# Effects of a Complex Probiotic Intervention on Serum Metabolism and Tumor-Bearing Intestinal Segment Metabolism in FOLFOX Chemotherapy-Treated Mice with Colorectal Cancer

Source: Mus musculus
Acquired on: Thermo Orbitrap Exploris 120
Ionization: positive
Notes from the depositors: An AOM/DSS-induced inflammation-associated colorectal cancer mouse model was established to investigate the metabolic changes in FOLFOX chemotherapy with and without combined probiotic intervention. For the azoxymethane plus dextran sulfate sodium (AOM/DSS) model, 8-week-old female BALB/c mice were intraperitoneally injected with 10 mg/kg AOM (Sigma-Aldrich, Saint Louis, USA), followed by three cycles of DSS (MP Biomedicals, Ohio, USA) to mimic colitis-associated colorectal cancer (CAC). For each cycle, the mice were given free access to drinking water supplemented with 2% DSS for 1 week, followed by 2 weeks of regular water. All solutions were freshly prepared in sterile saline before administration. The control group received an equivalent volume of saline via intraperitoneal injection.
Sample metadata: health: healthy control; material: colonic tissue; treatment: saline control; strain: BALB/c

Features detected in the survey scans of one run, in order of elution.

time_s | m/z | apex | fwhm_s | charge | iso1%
169 | 763.078 | 2.8e5 | 5 | - | -
169 | 887.095 | 2.6e5 | 4 | - | -
169 | 888.093 | 2.6e5 | 4 | 2 | 66
169 | 701.073 | 2.5e5 | 4 | 2 | 79
169 | 832.575 | 2.5e5 | 5 | 1 | 83
169 | 276.155 | 2.4e5 | 4 | - | -
170 | 395.024 | 1.8e6 | 7 | - | -
170 | 127.123 | 1.3e6 | 9 | 1 | 9
170 | 274.165 | 1.2e6 | 3 | - | -
170 | 269.113 | 8.1e5 | 3 | - | -
170 | 270.010 | 6.9e5 | 7 | - | -
170 | 160.097 | 6.6e5 | 9 | - | -
170 | 396.023 | 5.5e5 | 7 | 2 | 25
170 | 457.532 | 4.4e5 | 5 | 2 | 42
170 | 168.065 | 4.3e5 | 6 | - | -
170 | 626.314 | 4.3e5 | 4 | 1 | 38
170 | 294.090 | 3.3e5 | 4 | - | -
170 | 152.070 | 3.2e5 | 8 | - | -
170 | 174.112 | 3.1e5 | 4 | - | -
170 | 395.525 | 2.8e5 | 7 | - | -
170 | 304.198 | 2.8e5 | 3 | - | -
170 | 87.055 | 2.7e5 | 7 | - | -
171 | 387.036 | 2.7e6 | 7 | 2 | 33
171 | 773.077 | 1.9e6 | 7 | 1 | 22
171 | 413.997 | 1.7e6 | 9 | 1 | 12
171 | 188.176 | 1.5e6 | 16 | - | -
171 | 276.101 | 1.4e6 | 3 | - | -
171 | 398.020 | 1.3e6 | 8 | 1 | 25
171 | 148.097 | 1.2e6 | 3 | - | -
171 | 388.034 | 1.2e6 | 7 | 2 | 26
171 | 246.022 | 1.2e6 | 11 | - | -
171 | 189.018 | 1.1e6 | 11 | - | -
171 | 648.059 | 1.0e6 | 6 | - | -
171 | 314.032 | 9.5e5 | 9 | - | -
171 | 398.203 | 9.1e5 | 3 | - | -
171 | 539.021 | 8.9e5 | 8 | 1 | 13
171 | 574.558 | 6.7e5 | 6 | 2 | 52
171 | 84.081 | 6.3e5 | 11 | - | -
171 | 789.048 | 4.8e5 | 7 | - | -
171 | 664.031 | 4.3e5 | 5 | - | -
171 | 97.076 | 3.9e5 | 15 | - | -
171 | 102.037 | 3.1e5 | 8 | - | -
171 | 649.054 | 3.1e5 | 5 | - | -
171 | 719.551 | 2.9e5 | 3 | - | -
171 | 656.044 | 2.7e5 | 7 | - | -
171 | 710.566 | 2.7e5 | 3 | 2 | 47
171 | 389.032 | 2.6e5 | 5 | - | -
171 | 493.130 | 3.5e6 | 3 | 1 | 13
171 | 112.087 | 2.1e6 | 12 | 1 | 6
171 | 146.165 | 2.1e6 | 8 | 1 | 9
171 | 618.145 | 1.3e6 | 3 | 1 | 23
171 | 143.118 | 1.3e6 | 3 | - | -
171 | 330.010 | 1.1e6 | 10 | - | -
171 | 743.159 | 9.3e5 | 3 | - | -
171 | 273.006 | 5.7e5 | 6 | - | -
171 | 868.173 | 4.5e5 | 2 | - | -
171 | 202.107 | 4.3e5 | 3 | - | -
171 | 325.162 | 3.8e5 | 4 | - | -
171 | 585.552 | 2.9e5 | 5 | - | -
171 | 650.052 | 2.9e5 | 8 | - | -
172 | 243.101 | 2.7e6 | 3 | 1 | 8
172 | 398.033 | 1.7e6 | 9 | 1 | 8
172 | 204.995 | 1.7e6 | 7 | 1 | 6
172 | 523.048 | 1.6e6 | 9 | 1 | 16
172 | 265.070 | 8.5e5 | 3 | 1 | 13
172 | 288.983 | 6.3e5 | 7 | - | -
172 | 184.045 | 5.3e5 | 9 | - | -
172 | 147.113 | 5.1e5 | 9 | - | -
172 | 219.097 | 4.4e5 | 5 | - | -
172 | 200.077 | 3.9e5 | 4 | - | -
172 | 102.094 | 3.8e5 | 5 | - | -
172 | 98.975 | 3.7e5 | 10 | - | -
172 | 119.084 | 3.7e5 | 3 | - | -
172 | 390.085 | 3.5e5 | 3 | - | -
172 | 326.207 | 3.3e5 | 9 | - | -
172 | 241.103 | 3.0e5 | 4 | - | -
172 | 765.142 | 2.4e5 | 3 | - | -
173 | 269.161 | 3.8e6 | 5 | 1 | 13
173 | 120.048 | 8.0e5 | 8 | - | -
173 | 200.023 | 7.3e5 | 8 | - | -
173 | 233.113 | 5.8e5 | 3 | - | -
173 | 686.011 | 2.4e5 | 4 | - | -
173 | 371.229 | 1.4e6 | 3 | 1 | 21
173 | 278.117 | 1.1e6 | 3 | - | -
173 | 352.124 | 8.5e5 | 4 | 1 | 16
173 | 420.017 | 4.1e5 | 5 | - | -
173 | 264.101 | 3.8e5 | 5 | - | -
173 | 334.113 | 3.6e5 | 5 | - | -
173 | 420.000 | 2.7e5 | 4 | - | -
173 | 318.148 | 2.6e5 | 3 | - | -
173 | 294.988 | 2.4e5 | 5 | - | -
174 | 232.154 | 1.4e6 | 3 | - | -
174 | 274.187 | 1.3e6 | 5 | - | -
174 | 557.125 | 8.7e5 | 3 | - | -
174 | 223.031 | 8.3e5 | 3 | - | -
174 | 272.160 | 7.7e5 | 3 | - | -
174 | 310.965 | 3.6e5 | 5 | - | -
174 | 435.976 | 3.1e5 | 3 | - | -
175 | 119.118 | 3.6e6 | 5 | 1 | 6
175 | 165.054 | 3.1e6 | 3 | - | -
175 | 83.060 | 1.3e6 | 13 | - | -
175 | 136.076 | 1.2e6 | 3 | - | -
175 | 316.187 | 1.0e6 | 3 | 1 | 18
175 | 169.986 | 1.0e6 | 6 | - | -
175 | 162.112 | 9.8e5 | 3 | - | -
175 | 329.065 | 8.7e5 | 3 | - | -
175 | 166.051 | 8.6e5 | 9 | 1 | 15
175 | 147.044 | 8.6e5 | 3 | - | -
175 | 106.086 | 8.3e5 | 3 | - | -
175 | 307.096 | 6.8e5 | 3 | - | -
175 | 345.043 | 6.5e5 | 3 | - | -
175 | 264.071 | 6.1e5 | 3 | - | -
175 | 164.109 | 6.1e5 | 7 | - | -
175 | 433.248 | 5.8e5 | 4 | - | -
175 | 454.079 | 4.5e5 | 3 | - | -
175 | 280.049 | 4.4e5 | 3 | - | -
175 | 371.265 | 4.3e5 | 6 | - | -
175 | 123.044 | 4.2e5 | 3 | - | -
175 | 310.140 | 4.0e5 | 3 | - | -
175 | 200.175 | 3.4e5 | 10 | - | -
175 | 286.053 | 2.6e5 | 3 | - | -
175 | 351.047 | 2.3e5 | 3 | - | -
175 | 299.119 | 1.9e6 | 3 | - | -
175 | 315.093 | 1.1e6 | 3 | - | -
175 | 419.107 | 8.5e5 | 3 | - | -
175 | 141.066 | 7.9e5 | 5 | - | -
175 | 309.138 | 7.7e5 | 5 | - | -
175 | 101.107 | 6.7e5 | 9 | - | -
175 | 180.102 | 6.6e5 | 3 | - | -
175 | 185.960 | 5.6e5 | 7 | - | -
175 | 299.069 | 5.3e5 | 4 | - | -
175 | 129.113 | 5.2e5 | 12 | - | -
175 | 184.003 | 3.2e5 | 4 | - | -
176 | 276.180 | 2.4e6 | 3 | - | -
176 | 142.035 | 1.4e6 | 10 | - | -
176 | 318.191 | 1.0e6 | 3 | - | -
176 | 274.049 | 1.0e6 | 5 | - | -
176 | 171.149 | 8.4e5 | 12 | - | -
176 | 188.128 | 8.1e5 | 5 | - | -
176 | 161.128 | 7.8e5 | 4 | - | -
176 | 145.133 | 4.9e5 | 5 | - | -
176 | 188.074 | 3.7e5 | 3 | - | -
177 | 246.145 | 1.3e6 | 3 | - | -
177 | 313.058 | 8.2e5 | 4 | - | -
177 | 158.012 | 6.9e5 | 10 | - | -
177 | 318.177 | 3.2e5 | 3 | - | -
177 | 176.122 | 3.1e5 | 8 | - | -
177 | 206.077 | 3.0e5 | 3 | - | -
177 | 130.086 | 3.7e6 | 3 | - | -
177 | 323.218 | 3.1e6 | 3 | - | -
177 | 226.105 | 3.0e6 | 3 | - | -
177 | 305.207 | 3.0e6 | 3 | - | -
177 | 214.039 | 2.8e6 | 3 | - | -
177 | 85.030 | 2.2e6 | 3 | - | -
177 | 198.061 | 1.8e6 | 3 | - | -
177 | 145.049 | 1.8e6 | 3 | - | -
177 | 199.145 | 1.5e6 | 3 | - | -
177 | 239.087 | 1.5e6 | 3 | - | -
177 | 310.107 | 1.3e6 | 3 | - | -
177 | 117.068 | 1.2e6 | 3 | - | -
177 | 255.065 | 1.0e6 | 3 | - | -
177 | 144.102 | 9.6e5 | 5 | - | -
177 | 237.181 | 9.0e5 | 9 | - | -
177 | 406.139 | 8.4e5 | 3 | - | -
177 | 216.072 | 6.9e5 | 3 | - | -
177 | 100.113 | 6.5e5 | 2 | - | -
177 | 220.043 | 4.7e5 | 3 | - | -
177 | 141.005 | 3.0e5 | 9 | - | -
178 | 323.039 | 1.8e6 | 3 | - | -
178 | 329.032 | 1.3e6 | 4 | - | -
178 | 85.028 | 1.3e6 | 3 | - | -
178 | 296.124 | 5.9e5 | 4 | - | -
178 | 85.027 | 4.2e5 | 3 | - | -
179 | 225.207 | 3.7e5 | 11 | - | -
179 | 184.090 | 3.4e5 | 3 | - | -
179 | 75.055 | 3.2e5 | 3 | - | -
179 | 156.149 | 3.0e5 | 17 | - | -
179 | 160.901 | 2.8e6 | 4 | - | -
179 | 201.934 | 7.6e5 | 5 | - | -
179 | 280.949 | 6.5e5 | 9 | - | -
179 | 78.956 | 3.5e5 | 3 | - | -
180 | 340.056 | 3.8e6 | 3 | - | -
180 | 140.047 | 3.4e6 | 6 | - | -
180 | 119.118 | 2.7e6 | 3 | - | -
180 | 278.952 | 2.5e6 | 3 | - | -
180 | 376.929 | 2.0e6 | 7 | 1 | 19
180 | 289.959 | 1.7e6 | 3 | - | -
180 | 294.929 | 1.6e6 | 9 | - | -
180 | 232.842 | 1.6e6 | 3 | - | -
180 | 193.980 | 1.5e6 | 3 | - | -
180 | 183.005 | 1.1e6 | 3 | - | -
180 | 274.910 | 5.5e5 | 6 | - | -
180 | 221.186 | 5.4e5 | 3 | - | -
180 | 279.111 | 5.1e5 | 3 | - | -
180 | 176.888 | 4.1e5 | 8 | - | -
180 | 189.967 | 3.4e5 | 6 | - | -
180 | 120.966 | 3.1e5 | 9 | - | -
181 | 316.920 | 3.4e6 | 5 | - | -
181 | 218.943 | 2.4e6 | 6 | - | -
181 | 387.936 | 2.4e6 | 3 | - | -
